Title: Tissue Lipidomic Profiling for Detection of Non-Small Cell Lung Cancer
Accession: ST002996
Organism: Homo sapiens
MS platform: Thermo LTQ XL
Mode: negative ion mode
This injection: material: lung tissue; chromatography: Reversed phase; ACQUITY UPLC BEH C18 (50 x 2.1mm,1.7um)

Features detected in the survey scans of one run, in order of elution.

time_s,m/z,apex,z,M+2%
197,924.5091,3.1e4,-,-
197,341.3055,2.7e4,-,-
198,792.4893,3.4e5,-,-
198,106.0394,3.3e4,-,-
198,411.3836,3.2e4,-,-
198,140.0239,2.9e4,-,-
199,933.4894,4.1e4,-,-
199,869.5135,4.0e4,-,-
199,109.9980,3.0e4,-,-
199,135.0436,2.7e4,-,-
200,762.5471,3.3e4,-,-
201,120.0188,3.7e4,-,-
201,889.4474,3.1e4,-,-
201,239.0276,2.9e4,-,-
201,159.0016,2.9e4,-,-
203,479.3556,1.3e5,1,-
203,579.3891,7.2e4,1,-
203,517.2651,5.1e4,-,-
203,109.0027,4.3e4,-,-
203,661.3927,3.7e4,-,-
203,779.5550,3.3e4,-,-
203,790.5255,2.9e4,-,-
203,125.8985,2.8e4,-,-
203,845.5726,2.7e4,-,-
204,588.4028,5.0e4,-,-
204,860.5642,4.8e4,-,-
204,743.1382,3.7e4,1,-
204,714.8779,3.6e4,-,-
204,192.0038,2.9e4,-,-
205,691.5025,4.9e5,1,9
205,299.9184,5.8e4,-,-
205,816.5381,4.4e4,-,-
205,546.3528,3.3e4,-,-
206,432.3601,2.1e5,1,-
206,634.4447,1.4e5,1,-
206,107.0235,8.6e4,-,-
206,903.5020,6.0e4,1,-
206,488.3866,5.8e4,-,-
206,608.4292,5.7e4,-,-
206,498.4154,4.8e4,-,-
206,613.3871,3.6e4,-,-
206,311.2224,3.4e4,-,-
206,283.1909,3.0e4,-,-
207,623.4154,4.3e4,-,-
207,566.4033,3.7e4,-,-
208,707.3819,8.4e4,2,-
208,519.3810,5.9e4,-,-
208,727.8856,4.0e4,-,-
208,155.0347,4.0e4,-,-
208,1168.7003,3.6e4,-,-
208,144.9903,3.4e4,-,-
208,183.0657,3.3e4,-,-
208,170.0448,2.9e4,-,-
208,195.0238,2.7e4,-,-
208,786.5062,2.6e4,-,-
210,694.4659,1.7e5,1,-
210,1139.6691,1.3e5,1,34
210,901.5436,1.3e5,1,-
210,500.3771,1.2e5,1,-
210,164.0339,3.3e4,-,-
210,788.5148,2.7e4,-,-
211,917.5386,6.4e4,1,-
211,167.0348,2.9e4,-,-
211,127.9722,2.7e4,-,-
212,749.5441,1.2e5,1,-
212,706.8804,9.5e4,1,-
212,792.5371,3.2e4,-,-
212,145.0141,3.0e4,-,-
212,145.0604,3.0e4,-,-
212,785.5020,2.8e4,-,-
213,879.5019,1.5e5,-,-
213,422.3634,4.6e4,-,-
213,136.0501,3.4e4,-,-
213,926.5227,3.3e4,-,-
213,219.0147,3.3e4,-,-
213,396.3473,3.2e4,-,-
213,487.3546,3.1e4,-,-
213,127.0749,3.0e4,-,-
214,610.4447,4.2e5,1,-
214,162.8377,2.4e5,-,-
214,608.3925,2.3e5,1,-
214,160.8406,2.2e5,-,-
214,224.8025,1.3e5,-,-
214,197.8068,1.0e5,-,-
214,195.8098,7.9e4,-,-
214,529.4250,6.9e4,-,-
214,383.3160,5.2e4,-,-
214,868.5676,4.8e4,-,-
214,519.4037,3.0e4,-,-
214,279.2322,2.9e4,-,-
216,1165.6842,1.4e5,1,45
216,715.4546,8.3e4,1,-
216,836.5647,4.6e4,-,-
216,720.3908,4.0e4,-,-
216,136.0389,3.2e4,-,-
216,549.2185,2.8e4,-,-
217,880.5044,8.6e4,-,-
217,561.4363,5.3e4,-,-
217,551.4073,5.1e4,-,-
217,763.5101,4.2e4,-,-
